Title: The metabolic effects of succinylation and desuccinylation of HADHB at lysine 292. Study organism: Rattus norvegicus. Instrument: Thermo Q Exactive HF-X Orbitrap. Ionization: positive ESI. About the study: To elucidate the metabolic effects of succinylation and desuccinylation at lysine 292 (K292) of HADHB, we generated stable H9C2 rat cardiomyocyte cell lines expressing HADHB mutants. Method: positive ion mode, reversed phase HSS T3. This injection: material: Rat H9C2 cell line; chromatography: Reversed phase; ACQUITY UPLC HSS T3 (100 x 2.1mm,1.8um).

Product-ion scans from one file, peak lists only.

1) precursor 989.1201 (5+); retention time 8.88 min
    Peak: 388.7682, Intensity: 81
    Peak: 529.2823, Intensity: 75
    Peak: 560.2796, Intensity: 87
    Peak: 1040.6133, Intensity: 80
    Peak: 1219.7821, Intensity: 86
    Peak: 1228.6105, Intensity: 100
    Peak: 1353.2570, Intensity: 76

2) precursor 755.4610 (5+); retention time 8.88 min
    Peak: 260.1438, Intensity: 58
    Peak: 266.1230, Intensity: 43
    Peak: 267.1091, Intensity: 32
    Peak: 273.1230, Intensity: 59
    Peak: 282.1500, Intensity: 37
    Peak: 283.1396, Intensity: 49
    Peak: 285.1345, Intensity: 51
    Peak: 301.0218, Intensity: 100
    Peak: 324.1456, Intensity: 50
    Peak: 342.1540, Intensity: 62
    Peak: 358.1725, Intensity: 82
    Peak: 372.1935, Intensity: 36
    Peak: 373.1898, Intensity: 74
    Peak: 426.2126, Intensity: 36
    Peak: 444.2299, Intensity: 73
    Peak: 467.2505, Intensity: 34
    Peak: 510.2558, Intensity: 41
    Peak: 521.2444, Intensity: 38
    Peak: 528.2772, Intensity: 44
    Peak: 543.2928, Intensity: 59
    Peak: 590.3072, Intensity: 34
    Peak: 608.3068, Intensity: 44
    Peak: 700.3588, Intensity: 46
    Peak: 731.3556, Intensity: 36
    Peak: 798.9349, Intensity: 42
    Peak: 813.4321, Intensity: 55
    Peak: 858.4536, Intensity: 39
    Peak: 891.4526, Intensity: 42
    Peak: 893.9723, Intensity: 40
    Peak: 969.4890, Intensity: 36
    Peak: 993.4506, Intensity: 40
    Peak: 1070.9547, Intensity: 43
    Peak: 1144.5198, Intensity: 46
    Peak: 1154.0139, Intensity: 42
    Peak: 1220.5599, Intensity: 74

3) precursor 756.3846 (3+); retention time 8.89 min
    Peak: 166.0623, Intensity: 27
    Peak: 169.0612, Intensity: 42
    Peak: 169.0966, Intensity: 20
    Peak: 169.1342, Intensity: 61
    Peak: 171.1114, Intensity: 26
    Peak: 173.1282, Intensity: 99
    Peak: 181.0989, Intensity: 25
    Peak: 183.1491, Intensity: 24
    Peak: 184.0728, Intensity: 100
    Peak: 186.0869, Intensity: 39
    Peak: 186.1253, Intensity: 77
    Peak: 187.0718, Intensity: 21
    Peak: 195.0884, Intensity: 46
    Peak: 195.1118, Intensity: 29
    Peak: 197.1287, Intensity: 64
    Peak: 201.1251, Intensity: 37
    Peak: 207.1260, Intensity: 20
    Peak: 218.1145, Intensity: 23
    Peak: 222.1250, Intensity: 20
    Peak: 225.0971, Intensity: 36
    Peak: 226.1193, Intensity: 26
    Peak: 227.1044, Intensity: 22
    Peak: 231.1250, Intensity: 41
    Peak: 235.1173, Intensity: 53
    Peak: 237.1354, Intensity: 31
    Peak: 240.1350, Intensity: 39
    Peak: 254.1505, Intensity: 23
    Peak: 257.1386, Intensity: 20
    Peak: 267.1090, Intensity: 24
    Peak: 269.1261, Intensity: 20
    Peak: 274.1238, Intensity: 38
    Peak: 285.1344, Intensity: 40
    Peak: 301.0442, Intensity: 23
    Peak: 342.1539, Intensity: 29
    Peak: 426.2125, Intensity: 29
    Peak: 444.2298, Intensity: 28

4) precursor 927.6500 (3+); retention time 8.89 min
    Peak: 197.1285, Intensity: 53
    Peak: 213.0886, Intensity: 48
    Peak: 217.1083, Intensity: 42
    Peak: 226.1193, Intensity: 83
    Peak: 240.1351, Intensity: 56
    Peak: 254.1505, Intensity: 44
    Peak: 301.0162, Intensity: 97
    Peak: 301.0554, Intensity: 100
    Peak: 309.1147, Intensity: 43
    Peak: 351.5634, Intensity: 45
    Peak: 591.0777, Intensity: 46
    Peak: 1280.2994, Intensity: 55

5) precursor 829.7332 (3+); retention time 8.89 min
    Peak: 184.0732, Intensity: 100
    Peak: 197.1285, Intensity: 28
    Peak: 199.1072, Intensity: 33
    Peak: 225.0971, Intensity: 27
    Peak: 226.1193, Intensity: 46
    Peak: 226.1558, Intensity: 32
    Peak: 242.8057, Intensity: 25
    Peak: 301.0162, Intensity: 48

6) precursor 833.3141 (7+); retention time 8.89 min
    Peak: 444.2299, Intensity: 97
    Peak: 684.3433, Intensity: 65
    Peak: 813.4321, Intensity: 77
    Peak: 814.1548, Intensity: 72
    Peak: 925.3934, Intensity: 73
    Peak: 997.4628, Intensity: 72
    Peak: 1009.5085, Intensity: 73
    Peak: 1166.6580, Intensity: 100
    Peak: 1531.4166, Intensity: 74
    Peak: 3772.9365, Intensity: 91
    Peak: 5305.0034, Intensity: 96

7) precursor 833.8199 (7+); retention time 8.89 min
    Peak: 426.2125, Intensity: 65
    Peak: 444.2267, Intensity: 100
    Peak: 471.2552, Intensity: 33
    Peak: 520.2493, Intensity: 36
    Peak: 528.2771, Intensity: 36
    Peak: 543.2928, Intensity: 65
    Peak: 608.3113, Intensity: 81
    Peak: 608.8224, Intensity: 49
    Peak: 646.3192, Intensity: 37
    Peak: 698.3336, Intensity: 37
    Peak: 700.3587, Intensity: 44
    Peak: 706.8500, Intensity: 32
    Peak: 707.3547, Intensity: 37
    Peak: 731.3767, Intensity: 46
    Peak: 742.3922, Intensity: 42
    Peak: 745.3803, Intensity: 76
    Peak: 755.8845, Intensity: 40
    Peak: 756.1299, Intensity: 38
    Peak: 756.3755, Intensity: 69
    Peak: 756.8894, Intensity: 33
    Peak: 790.3978, Intensity: 33
    Peak: 791.4007, Intensity: 47
    Peak: 813.3821, Intensity: 46
    Peak: 840.4356, Intensity: 37
    Peak: 855.4374, Intensity: 36
    Peak: 858.4627, Intensity: 80
    Peak: 859.4534, Intensity: 35
    Peak: 924.4270, Intensity: 47
    Peak: 926.4519, Intensity: 34
    Peak: 941.4651, Intensity: 34
    Peak: 968.4851, Intensity: 37
    Peak: 1094.5901, Intensity: 37
    Peak: 1138.5575, Intensity: 36
    Peak: 1163.5413, Intensity: 37
    Peak: 1220.5598, Intensity: 42
    Peak: 1286.6176, Intensity: 50

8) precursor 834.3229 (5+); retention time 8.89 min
    Peak: 301.0330, Intensity: 49
    Peak: 301.1508, Intensity: 47
    Peak: 324.1455, Intensity: 64
    Peak: 337.1877, Intensity: 46
    Peak: 342.1523, Intensity: 79
    Peak: 358.1737, Intensity: 71
    Peak: 366.1402, Intensity: 42
    Peak: 372.1857, Intensity: 37
    Peak: 373.1898, Intensity: 61
    Peak: 426.2125, Intensity: 57
    Peak: 444.2292, Intensity: 100
    Peak: 501.2813, Intensity: 38
    Peak: 520.2493, Intensity: 61
    Peak: 528.2771, Intensity: 39
    Peak: 543.2928, Intensity: 57
    Peak: 556.2722, Intensity: 35
    Peak: 608.3084, Intensity: 71
    Peak: 608.8224, Intensity: 45
    Peak: 700.3587, Intensity: 41
    Peak: 706.8500, Intensity: 39
    Peak: 707.3547, Intensity: 45
    Peak: 731.3767, Intensity: 61
    Peak: 745.3704, Intensity: 67
    Peak: 746.3820, Intensity: 46
    Peak: 755.8845, Intensity: 40
    Peak: 756.3755, Intensity: 50
    Peak: 785.4121, Intensity: 35
    Peak: 796.3713, Intensity: 46
    Peak: 805.3978, Intensity: 41
    Peak: 823.3593, Intensity: 36
    Peak: 858.4631, Intensity: 71
    Peak: 859.4534, Intensity: 39
    Peak: 924.4270, Intensity: 44
    Peak: 993.4504, Intensity: 36
    Peak: 1106.5046, Intensity: 35
    Peak: 1220.5140, Intensity: 39

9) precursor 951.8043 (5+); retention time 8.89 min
    Peak: 525.3695, Intensity: 100
    Peak: 538.8478, Intensity: 38
    Peak: 745.3762, Intensity: 45
    Peak: 756.3756, Intensity: 40
    Peak: 850.8897, Intensity: 35
    Peak: 961.4702, Intensity: 39

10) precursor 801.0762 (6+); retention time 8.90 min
    Peak: 420.0553, Intensity: 67
    Peak: 509.0577, Intensity: 74
    Peak: 2337.9358, Intensity: 89
    Peak: 3303.3987, Intensity: 100

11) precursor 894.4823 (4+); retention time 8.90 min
    Peak: 253.5644, Intensity: 38
    Peak: 301.0162, Intensity: 72
    Peak: 301.0555, Intensity: 100
    Peak: 311.2907, Intensity: 41
    Peak: 370.1744, Intensity: 48
    Peak: 373.1357, Intensity: 45
    Peak: 462.2492, Intensity: 43
    Peak: 477.2981, Intensity: 49
    Peak: 1101.5431, Intensity: 51
    Peak: 1140.0438, Intensity: 64
    Peak: 1631.0508, Intensity: 53
    Peak: 2697.8298, Intensity: 51

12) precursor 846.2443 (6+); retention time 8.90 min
    Peak: 492.0494, Intensity: 71
    Peak: 553.8856, Intensity: 61
    Peak: 591.9890, Intensity: 72
    Peak: 622.4981, Intensity: 60
    Peak: 698.6706, Intensity: 63
    Peak: 958.1185, Intensity: 66
    Peak: 1032.8729, Intensity: 76
    Peak: 1089.0906, Intensity: 81
    Peak: 1110.2681, Intensity: 100
    Peak: 1401.3143, Intensity: 84
